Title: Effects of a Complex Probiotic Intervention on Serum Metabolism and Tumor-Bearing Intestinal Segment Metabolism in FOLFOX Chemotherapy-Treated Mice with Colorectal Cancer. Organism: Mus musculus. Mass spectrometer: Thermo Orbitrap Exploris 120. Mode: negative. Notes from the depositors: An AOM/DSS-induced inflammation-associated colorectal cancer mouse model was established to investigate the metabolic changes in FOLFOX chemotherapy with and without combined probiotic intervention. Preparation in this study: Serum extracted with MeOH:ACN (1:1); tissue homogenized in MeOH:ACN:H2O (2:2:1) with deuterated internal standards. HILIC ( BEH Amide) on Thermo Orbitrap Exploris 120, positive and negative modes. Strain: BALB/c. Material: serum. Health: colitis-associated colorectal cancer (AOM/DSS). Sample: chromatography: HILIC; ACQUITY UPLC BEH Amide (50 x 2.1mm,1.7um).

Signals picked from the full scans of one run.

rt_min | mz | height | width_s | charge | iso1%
3.05 | 550.874 | 1.4e5 | 5 | 1 | 52
3.05 | 196.058 | 1.4e5 | 3 | - | -
3.05 | 262.092 | 1.3e5 | 6 | - | -
3.05 | 741.850 | 1.3e5 | 3 | - | -
3.05 | 742.774 | 1.2e5 | 5 | - | -
3.05 | 265.073 | 1.1e5 | 5 | - | -
3.05 | 592.830 | 1.0e5 | 3 | - | -
3.05 | 670.835 | 9.7e4 | 6 | - | -
3.05 | 510.883 | 9.2e4 | 3 | - | -
3.05 | 276.030 | 8.7e4 | 3 | - | -
3.05 | 824.721 | 8.3e4 | 4 | - | -
3.05 | 839.827 | 7.9e4 | 3 | - | -
3.05 | 202.938 | 7.5e4 | 3 | - | -
3.05 | 233.077 | 7.1e4 | 3 | - | -
3.05 | 643.874 | 7.1e4 | 3 | - | -
3.05 | 904.717 | 6.9e4 | 3 | - | -
3.05 | 207.050 | 6.5e4 | 4 | - | -
3.05 | 826.714 | 5.9e4 | 4 | - | -
3.05 | 154.061 | 5.8e4 | 5 | - | -
3.05 | 170.021 | 5.4e4 | 3 | - | -
3.05 | 924.685 | 5.4e4 | 3 | - | -
3.05 | 707.771 | 4.9e4 | 4 | - | -
3.05 | 103.956 | 4.8e4 | 6 | - | -
3.05 | 768.811 | 4.7e4 | 5 | - | -
3.05 | 292.102 | 4.2e4 | 3 | - | -
3.05 | 116.978 | 3.6e4 | 4 | - | -
3.06 | 189.975 | 1.5e5 | 5 | - | -
3.06 | 221.153 | 1.4e5 | 5 | - | -
3.06 | 644.798 | 1.3e5 | 5 | - | -
3.06 | 788.760 | 7.8e4 | 5 | - | -
3.06 | 545.897 | 6.8e4 | 2 | - | -
3.06 | 689.783 | 5.8e4 | 6 | - | -
3.06 | 447.920 | 5.5e4 | 3 | - | -
3.06 | 134.046 | 5.4e4 | 6 | - | -
3.06 | 509.861 | 4.2e4 | 5 | - | -
3.08 | 283.067 | 1.5e5 | 3 | - | -
3.08 | 252.891 | 9.8e4 | 9 | - | -
3.08 | 726.744 | 7.6e4 | 6 | - | -
3.08 | 299.098 | 5.7e4 | 6 | - | -
3.08 | 450.843 | 5.0e4 | 8 | - | -
3.08 | 90.009 | 3.3e4 | 2 | - | -
3.09 | 350.868 | 1.9e5 | 9 | - | -
3.09 | 448.845 | 1.3e5 | 9 | - | -
3.09 | 546.821 | 1.1e5 | 8 | - | -
3.09 | 154.036 | 9.5e4 | 10 | - | -
3.09 | 380.256 | 8.5e4 | 11 | - | -
3.09 | 572.858 | 6.3e4 | 12 | - | -
3.09 | 548.820 | 5.6e4 | 8 | - | -
3.09 | 352.866 | 4.8e4 | 9 | - | -
3.09 | 630.767 | 3.4e4 | 5 | - | -
3.09 | 133.014 | 3.3e4 | 10 | - | -
3.09 | 160.061 | 3.0e4 | 3 | - | -
3.09 | 296.882 | 2.8e4 | 3 | - | -
3.09 | 366.108 | 2.6e4 | 5 | - | -
3.09 | 139.025 | 2.4e4 | 6 | - | -
3.09 | 271.227 | 2.4e4 | 6 | - | -
3.09 | 331.263 | 2.3e4 | 6 | - | -
3.09 | 130.050 | 2.1e4 | 9 | - | -
3.10 | 334.837 | 1.2e5 | 5 | - | -
3.10 | 345.227 | 9.3e4 | 2 | - | -
3.10 | 432.813 | 8.1e4 | 5 | - | -
3.10 | 530.791 | 6.7e4 | 4 | - | -
3.10 | 628.767 | 6.7e4 | 4 | - | -
3.10 | 125.899 | 5.0e4 | 9 | - | -
3.10 | 133.050 | 4.7e4 | 3 | - | -
3.10 | 117.954 | 3.9e4 | 6 | - | -
3.10 | 336.834 | 3.4e4 | 5 | - | -
3.10 | 590.809 | 3.2e4 | 3 | - | -
3.10 | 238.858 | 3.1e4 | 5 | - | -
3.10 | 394.858 | 3.0e4 | 4 | - | -
3.10 | 492.834 | 2.9e4 | 4 | - | -
3.10 | 434.811 | 2.9e4 | 5 | - | -
3.10 | 532.790 | 2.7e4 | 4 | - | -
3.10 | 139.051 | 2.6e4 | 2 | - | -
3.10 | 319.226 | 2.6e4 | 9 | - | -
3.10 | 236.970 | 2.3e4 | 7 | - | -
3.10 | 643.087 | 2.2e4 | 11 | - | -
3.11 | 236.860 | 1.4e5 | 6 | - | -
3.11 | 158.045 | 5.6e4 | 7 | - | -
3.11 | 296.098 | 5.6e4 | 5 | - | -
3.11 | 164.937 | 4.7e4 | 8 | - | -
3.11 | 493.830 | 4.0e4 | 6 | - | -
3.11 | 216.986 | 3.7e4 | 3 | - | -
3.11 | 217.029 | 3.4e4 | 8 | - | -
3.11 | 628.823 | 2.9e4 | 6 | - | -
3.11 | 161.944 | 2.0e4 | 5 | - | -
3.11 | 306.251 | 2.0e4 | 9 | - | -
3.13 | 116.035 | 3.7e5 | 5 | 1 | 4
3.13 | 474.881 | 6.3e4 | 13 | - | -
3.13 | 530.848 | 4.4e4 | 7 | - | -
3.13 | 353.843 | 3.1e4 | 6 | - | -
3.13 | 612.793 | 2.9e4 | 6 | - | -
3.13 | 514.816 | 2.8e4 | 5 | - | -
3.13 | 416.840 | 2.5e4 | 8 | - | -
3.13 | 451.819 | 2.5e4 | 6 | - | -
3.13 | 549.797 | 2.2e4 | 6 | - | -
3.13 | 710.770 | 2.2e4 | 6 | - | -
3.13 | 507.331 | 2.2e4 | 4 | - | -
3.14 | 162.939 | 5.2e5 | 9 | - | -
3.14 | 196.072 | 3.6e5 | 3 | - | -
3.14 | 376.905 | 6.8e4 | 16 | - | -
3.14 | 432.871 | 4.4e4 | 8 | - | -
3.14 | 395.853 | 3.5e4 | 7 | - | -
3.14 | 252.062 | 2.8e4 | 7 | - | -
3.14 | 318.863 | 2.8e4 | 8 | - | -
3.15 | 334.894 | 5.6e4 | 10 | - | -
3.15 | 495.267 | 4.3e4 | 5 | - | -
3.15 | 575.833 | 2.9e4 | 7 | - | -
3.15 | 477.856 | 2.4e4 | 8 | - | -
3.15 | 188.056 | 2.1e4 | 11 | - | -
3.15 | 173.944 | 2.1e4 | 8 | - | -
3.15 | 476.880 | 2.0e4 | 6 | - | -
3.15 | 240.035 | 1.9e4 | 7 | - | -
3.17 | 242.051 | 4.1e5 | 7 | 1 | 7
3.17 | 173.056 | 1.4e5 | 4 | - | -
3.17 | 341.083 | 1.3e5 | 6 | 1 | 12
3.17 | 103.003 | 4.6e4 | 12 | - | -
3.17 | 253.056 | 4.5e4 | 7 | - | -
3.17 | 413.167 | 4.3e4 | 3 | - | -
3.17 | 325.088 | 3.2e4 | 7 | - | -
3.17 | 379.879 | 2.9e4 | 8 | - | -
3.17 | 398.122 | 2.0e4 | 6 | - | -
3.17 | 425.122 | 1.9e4 | 6 | - | -
3.18 | 88.040 | 1.2e5 | 4 | - | -
3.20 | 146.965 | 7.5e5 | 8 | - | -
3.20 | 632.871 | 2.1e4 | 9 | - | -
3.20 | 559.859 | 2.0e4 | 7 | - | -
3.21 | 278.928 | 4.5e4 | 11 | - | -
3.21 | 458.908 | 3.7e4 | 7 | - | -
3.21 | 556.885 | 3.0e4 | 9 | - | -
3.21 | 236.918 | 2.5e4 | 10 | - | -
3.21 | 514.874 | 2.1e4 | 8 | - | -
3.22 | 199.097 | 7.2e4 | 3 | - | -
3.22 | 360.931 | 4.0e4 | 7 | - | -
3.22 | 307.083 | 3.2e4 | 5 | - | -
3.22 | 271.154 | 3.1e4 | 3 | - | -
3.22 | 170.056 | 2.5e4 | 5 | - | -
3.22 | 616.897 | 2.2e4 | 5 | - | -
3.22 | 318.921 | 2.1e4 | 6 | - | -
3.23 | 200.052 | 2.9e4 | 3 | - | -
3.23 | 124.984 | 2.4e4 | 3 | - | -
3.23 | 416.898 | 2.1e4 | 7 | - | -
3.25 | 324.072 | 2.1e5 | 3 | - | -
3.25 | 201.113 | 8.1e4 | 3 | - | -
3.25 | 478.983 | 2.9e4 | 5 | - | -
3.26 | 442.934 | 3.2e4 | 5 | - | -
3.27 | 262.954 | 5.9e4 | 4 | - | -
3.29 | 402.998 | 6.2e5 | 8 | - | -
3.29 | 101.024 | 5.3e5 | 16 | - | -
3.29 | 116.071 | 4.0e5 | 3 | - | -
3.29 | 73.029 | 2.2e5 | 2 | - | -
3.30 | 373.009 | 1.3e6 | 7 | - | -
3.30 | 833.982 | 1.3e6 | 5 | - | -
3.30 | 567.003 | 1.1e6 | 7 | - | -
3.30 | 485.001 | 1.0e6 | 3 | - | -
3.30 | 1009.467 | 1.0e6 | 5 | - | -
3.30 | 291.006 | 9.6e5 | 7 | - | -
3.30 | 1173.973 | 9.2e5 | 5 | - | -
3.30 | 417.035 | 6.5e5 | 4 | - | -
3.30 | 82.003 | 3.2e5 | 2 | - | -
3.32 | 127.000 | 1.4e6 | 9 | - | -
3.32 | 537.014 | 1.3e6 | 7 | - | -
3.32 | 1120.991 | 1.1e6 | 5 | - | -
3.32 | 171.027 | 7.6e5 | 8 | - | -
3.32 | 1152.384 | 7.2e5 | 4 | - | -
3.32 | 649.006 | 7.0e5 | 7 | - | -
3.32 | 785.011 | 6.4e5 | 4 | - | -
3.32 | 94.447 | 6.2e5 | 3 | - | -
3.32 | 731.009 | 6.0e5 | 5 | - | -
3.32 | 117.257 | 5.3e5 | 3 | - | -
3.32 | 1113.689 | 5.2e5 | 3 | - | -
3.32 | 103.558 | 5.0e5 | 3 | - | -
3.32 | 494.992 | 4.8e5 | 9 | - | -
3.32 | 116.972 | 3.7e5 | 7 | - | -
3.32 | 95.778 | 3.6e5 | 3 | - | -
3.32 | 299.004 | 2.7e5 | 5 | - | -
3.33 | 70.449 | 1.8e6 | 5 | - | -
3.33 | 619.017 | 1.1e6 | 5 | - | -
3.33 | 100.334 | 1.1e6 | 5 | - | -
3.33 | 106.783 | 1.0e6 | 4 | - | -
3.33 | 1133.040 | 9.9e5 | 3 | - | -
3.33 | 109.445 | 8.0e5 | 4 | - | -
3.33 | 1180.049 | 7.6e5 | 4 | - | -
3.33 | 88.671 | 5.4e5 | 3 | - | -
3.33 | 85.335 | 5.4e5 | 3 | - | -
3.33 | 89.891 | 5.2e5 | 3 | - | -
3.33 | 137.758 | 5.1e5 | 5 | - | -
3.33 | 118.557 | 4.8e5 | 3 | - | -
3.33 | 77.555 | 4.6e5 | 5 | - | -
3.33 | 76.256 | 4.4e5 | 6 | - | -
3.34 | 1190.513 | 1.6e6 | 4 | - | -
3.34 | 91.222 | 1.3e6 | 5 | - | -
3.34 | 645.515 | 8.9e5 | 5 | 2 | 43
3.34 | 96.757 | 5.7e5 | 5 | - | -
3.34 | 483.042 | 5.0e5 | 6 | - | -
3.34 | 99.003 | 4.8e5 | 3 | - | -
3.34 | 401.040 | 4.7e5 | 4 | - | -
3.34 | 813.012 | 4.3e5 | 4 | - | -
3.34 | 499.037 | 3.9e5 | 6 | - | -
3.34 | 70.560 | 3.4e5 | 3 | - | -
3.34 | 335.032 | 3.0e5 | 6 | - | -
3.34 | 91.334 | 2.6e5 | 3 | - | -
3.35 | 72.999 | 1.6e6 | 7 | - | -
3.35 | 82.111 | 1.5e6 | 5 | - | -
3.35 | 673.025 | 1.4e6 | 7 | - | -
3.35 | 1173.473 | 1.2e6 | 3 | - | -
3.35 | 1132.472 | 1.1e6 | 5 | - | -
3.35 | 915.986 | 1.0e6 | 5 | - | -
3.35 | 1050.468 | 8.4e5 | 5 | - | -
3.35 | 86.667 | 4.1e5 | 4 | - | -
3.35 | 554.008 | 3.8e5 | 7 | - | -
3.35 | 627.016 | 3.5e5 | 5 | - | -
3.35 | 124.001 | 3.0e5 | 8 | - | -
3.36 | 927.465 | 1.5e6 | 5 | 2 | 114
3.36 | 1102.947 | 1.3e6 | 4 | 2 | 78
3.36 | 1143.950 | 1.0e6 | 6 | - | -
3.36 | 1091.470 | 9.9e5 | 5 | 2 | 136
3.36 | 676.989 | 9.3e5 | 7 | - | -
3.36 | 942.994 | 9.3e5 | 7 | - | -
3.36 | 980.445 | 9.0e5 | 3 | - | -
3.36 | 1184.949 | 8.4e5 | 3 | - | -
3.36 | 857.443 | 7.9e5 | 3 | - | -
3.36 | 511.024 | 6.5e5 | 7 | - | -
3.36 | 595.489 | 6.2e5 | 7 | - | -
3.36 | 1062.451 | 6.0e5 | 3 | - | -
3.36 | 553.010 | 3.7e5 | 7 | - | -
3.36 | 677.492 | 3.5e5 | 3 | - | -
3.37 | 897.942 | 1.8e6 | 3 | - | -
3.37 | 856.940 | 1.7e6 | 3 | - | -
3.37 | 938.943 | 1.7e6 | 5 | - | -
3.37 | 804.460 | 1.5e6 | 7 | 2 | 51
3.37 | 886.463 | 1.5e6 | 3 | 2 | 57
3.37 | 575.493 | 1.4e6 | 7 | - | -
3.37 | 1020.945 | 1.4e6 | 6 | 2 | 66
3.37 | 1114.928 | 1.3e6 | 3 | - | -
3.37 | 763.459 | 1.2e6 | 3 | 2 | 60
3.37 | 1073.927 | 9.9e5 | 6 | - | -
3.37 | 770.973 | 9.9e5 | 3 | - | -
3.37 | 811.974 | 8.4e5 | 6 | - | -
3.37 | 939.445 | 7.5e5 | 3 | - | -
3.37 | 1196.933 | 6.8e5 | 3 | - | -
3.37 | 389.998 | 6.2e5 | 4 | - | -
3.37 | 1048.958 | 5.6e5 | 3 | - | -
3.37 | 864.957 | 5.0e5 | 3 | - | -
3.37 | 1033.429 | 5.0e5 | 3 | - | -
3.37 | 823.956 | 4.9e5 | 3 | 2 | 97
3.38 | 647.969 | 1.7e6 | 5 | 2 | 41
3.38 | 950.923 | 1.6e6 | 3 | 1 | 25
3.38 | 815.939 | 1.5e6 | 3 | - | -
3.38 | 606.968 | 1.3e6 | 5 | - | -
3.38 | 1032.926 | 1.3e6 | 3 | - | -
3.38 | 545.970 | 1.2e6 | 4 | - | -
3.38 | 533.989 | 1.2e6 | 7 | - | -
3.38 | 966.955 | 1.1e6 | 5 | - | -
3.38 | 884.951 | 1.1e6 | 5 | - | -
3.38 | 991.925 | 1.1e6 | 3 | - | -
3.38 | 741.951 | 9.3e5 | 4 | - | -
3.38 | 898.444 | 8.4e5 | 3 | - | -
3.38 | 782.954 | 6.8e5 | 4 | - | -
3.38 | 909.921 | 6.8e5 | 3 | 1 | 49
3.38 | 689.471 | 6.8e5 | 5 | - | -
3.38 | 472.002 | 6.3e5 | 7 | - | -
3.38 | 636.490 | 5.9e5 | 3 | - | -
3.38 | 681.456 | 4.9e5 | 3 | 2 | 113
3.38 | 1126.908 | 4.7e5 | 3 | - | -
3.38 | 1167.914 | 4.4e5 | 3 | - | -
3.38 | 155.032 | 4.3e5 | 7 | - | -
3.38 | 742.454 | 3.4e5 | 3 | - | -
3.38 | 962.906 | 3.1e5 | 3 | - | -
3.39 | 252.045 | 1.3e6 | 3 | - | -
3.39 | 639.953 | 1.1e6 | 4 | - | -
3.39 | 868.921 | 8.7e5 | 4 | - | -
3.39 | 733.936 | 8.7e5 | 4 | - | -
3.39 | 774.937 | 8.3e5 | 4 | - | -
3.39 | 802.950 | 8.1e5 | 5 | - | -
3.39 | 173.017 | 7.9e5 | 2 | - | -
3.39 | 659.949 | 7.4e5 | 4 | - | -
3.39 | 700.951 | 7.2e5 | 5 | - | -
3.39 | 565.966 | 6.3e5 | 4 | - | -
3.39 | 604.016 | 6.0e5 | 4 | - | -
3.39 | 456.043 | 5.5e5 | 3 | - | -
3.39 | 538.045 | 5.4e5 | 3 | - | -
3.39 | 374.040 | 4.7e5 | 3 | - | -
3.39 | 179.055 | 3.9e5 | 5 | - | -
3.39 | 921.903 | 3.7e5 | 3 | - | -
3.39 | 642.486 | 3.0e5 | 3 | - | -
3.39 | 337.234 | 2.9e5 | 5 | - | -
3.39 | 880.901 | 2.9e5 | 3 | - | -
3.39 | 504.969 | 2.6e5 | 5 | - | -
3.39 | 590.965 | 2.2e5 | 3 | - | -
3.39 | 524.966 | 1.9e5 | 5 | - | -
3.39 | 566.468 | 1.9e5 | 3 | - | -
3.40 | 458.072 | 1.7e6 | 3 | - | -
3.40 | 376.070 | 1.5e6 | 3 | - | -
3.40 | 450.978 | 1.4e6 | 7 | - | -
3.40 | 598.952 | 1.2e6 | 5 | - | -
3.40 | 130.061 | 1.1e6 | 3 | - | -
3.40 | 540.075 | 1.0e6 | 3 | - | -
3.40 | 294.067 | 9.6e5 | 3 | - | -
3.40 | 646.039 | 8.1e5 | 3 | - | -
3.40 | 622.077 | 6.2e5 | 2 | - | -
3.40 | 786.919 | 5.9e5 | 5 | - | -
3.40 | 119.016 | 4.2e5 | 3 | - | -
3.40 | 704.081 | 4.1e5 | 3 | - | -
3.40 | 827.920 | 3.9e5 | 4 | - | -
3.40 | 607.469 | 3.5e5 | 4 | - | -
3.40 | 215.039 | 2.7e5 | 3 | - | -
3.40 | 892.883 | 2.1e5 | 4 | - | -
3.42 | 728.041 | 7.3e5 | 3 | - | -
3.42 | 480.054 | 7.1e5 | 3 | - | -
3.42 | 234.046 | 6.5e5 | 2 | - | -
3.42 | 398.051 | 6.4e5 | 3 | - | -
3.42 | 562.057 | 5.7e5 | 3 | - | -
3.42 | 316.049 | 5.7e5 | 2 | - | -
3.42 | 152.043 | 5.0e5 | 3 | - | -
3.42 | 564.036 | 4.8e5 | 3 | - | -
3.42 | 692.935 | 4.2e5 | 4 | - | -
3.42 | 712.930 | 3.5e5 | 3 | - | -
3.42 | 557.950 | 3.2e5 | 6 | - | -
3.42 | 745.917 | 3.0e5 | 3 | - | -
3.42 | 839.900 | 2.9e5 | 3 | - | -
3.42 | 753.934 | 2.9e5 | 4 | - | -
3.42 | 651.934 | 2.8e5 | 5 | - | -
3.42 | 201.025 | 2.4e5 | 14 | - | -
3.42 | 806.914 | 1.9e5 | 3 | - | -
3.42 | 908.913 | 1.7e5 | 3 | - | -
3.42 | 508.964 | 1.3e5 | 3 | - | -
3.42 | 619.450 | 1.3e5 | 3 | - | -
3.42 | 71.013 | 1.1e5 | 4 | - | -
3.43 | 172.957 | 1.2e6 | 3 | - | -
3.43 | 720.947 | 4.6e5 | 5 | - | -
3.43 | 618.948 | 3.9e5 | 5 | - | -
3.43 | 196.993 | 3.6e5 | 2 | - | -
3.43 | 638.944 | 3.4e5 | 5 | - | -
3.43 | 671.931 | 2.5e5 | 4 | - | -
3.43 | 610.933 | 2.5e5 | 5 | - | -
3.43 | 155.001 | 2.4e5 | 10 | - | -
3.43 | 116.071 | 2.2e5 | 12 | - | -
3.43 | 577.945 | 2.0e5 | 5 | - | -
3.43 | 724.913 | 1.9e5 | 3 | - | -
3.43 | 130.050 | 1.8e5 | 3 | - | -
3.43 | 299.005 | 1.7e5 | 7 | - | -
3.43 | 765.914 | 1.6e5 | 4 | - | -
3.43 | 112.051 | 1.6e5 | 8 | - | -
3.43 | 798.898 | 1.6e5 | 3 | - | -
3.43 | 826.911 | 1.4e5 | 5 | - | -
3.43 | 558.453 | 9.1e4 | 4 | - | -
3.43 | 611.435 | 8.2e4 | 4 | - | -
3.43 | 478.973 | 6.7e4 | 3 | - | -
3.44 | 368.975 | 1.0e6 | 7 | - | -
3.44 | 704.916 | 4.1e5 | 5 | 1 | 20
3.44 | 663.915 | 2.1e5 | 6 | - | -
3.44 | 569.931 | 2.0e5 | 6 | - | -
3.44 | 182.031 | 2.0e5 | 5 | - | -
3.44 | 94.980 | 1.8e5 | 3 | - | -
3.44 | 536.945 | 1.6e5 | 7 | - | -
3.44 | 630.929 | 1.6e5 | 5 | 2 | 58
3.44 | 757.898 | 1.5e5 | 5 | - | -
3.44 | 103.040 | 1.3e5 | 11 | - | -
3.44 | 851.881 | 1.3e5 | 3 | - | -
3.44 | 744.909 | 1.3e5 | 4 | - | -
3.44 | 769.878 | 1.1e5 | 5 | - | -
3.44 | 115.003 | 1.0e5 | 3 | - | -
3.44 | 662.906 | 9.1e4 | 5 | - | -
3.44 | 90.027 | 8.7e4 | 5 | - | -
3.44 | 98.024 | 8.4e4 | 4 | - | -
3.44 | 195.050 | 8.4e4 | 12 | - | -
3.44 | 227.201 | 8.0e4 | 13 | - | -
3.44 | 344.956 | 6.2e4 | 9 | - | -
3.45 | 286.972 | 6.3e5 | 6 | 1 | 6
3.45 | 516.949 | 5.8e5 | 5 | 1 | 12
3.45 | 434.947 | 4.3e5 | 6 | 1 | 13
3.45 | 204.970 | 3.9e5 | 6 | - | -
3.45 | 622.913 | 3.3e5 | 5 | - | -
3.45 | 101.980 | 2.4e5 | 5 | - | -
3.45 | 556.942 | 2.2e5 | 6 | - | -
3.45 | 112.985 | 1.6e5 | 5 | - | -
3.45 | 540.911 | 1.5e5 | 5 | - | -
3.45 | 589.927 | 1.4e5 | 5 | - | -
3.45 | 642.910 | 1.2e5 | 7 | - | -
3.45 | 528.930 | 1.1e5 | 5 | - | -
3.45 | 683.911 | 1.0e5 | 6 | - | -
3.45 | 646.874 | 9.5e4 | 4 | - | -
3.45 | 654.890 | 7.9e4 | 5 | - | -
3.45 | 580.902 | 7.5e4 | 5 | - | -
3.45 | 748.875 | 6.2e4 | 5 | - | -
3.45 | 717.399 | 6.1e4 | 4 | - | -
3.45 | 932.877 | 5.7e4 | 4 | - | -
3.45 | 760.854 | 5.6e4 | 3 | - | -
3.46 | 220.118 | 1.1e6 | 3 | - | -
3.46 | 146.082 | 4.0e5 | 3 | - | -
3.46 | 352.944 | 3.1e5 | 6 | - | -
3.46 | 156.990 | 2.1e5 | 13 | - | -
3.46 | 429.036 | 2.0e5 | 3 | - | -
3.46 | 728.877 | 1.7e5 | 5 | - | -
3.46 | 270.941 | 1.6e5 | 5 | - | -
3.46 | 392.936 | 1.5e5 | 5 | - | -
3.46 | 347.032 | 1.5e5 | 3 | - | -
3.46 | 474.939 | 1.5e5 | 5 | - | -
3.46 | 302.121 | 1.5e5 | 3 | - | -
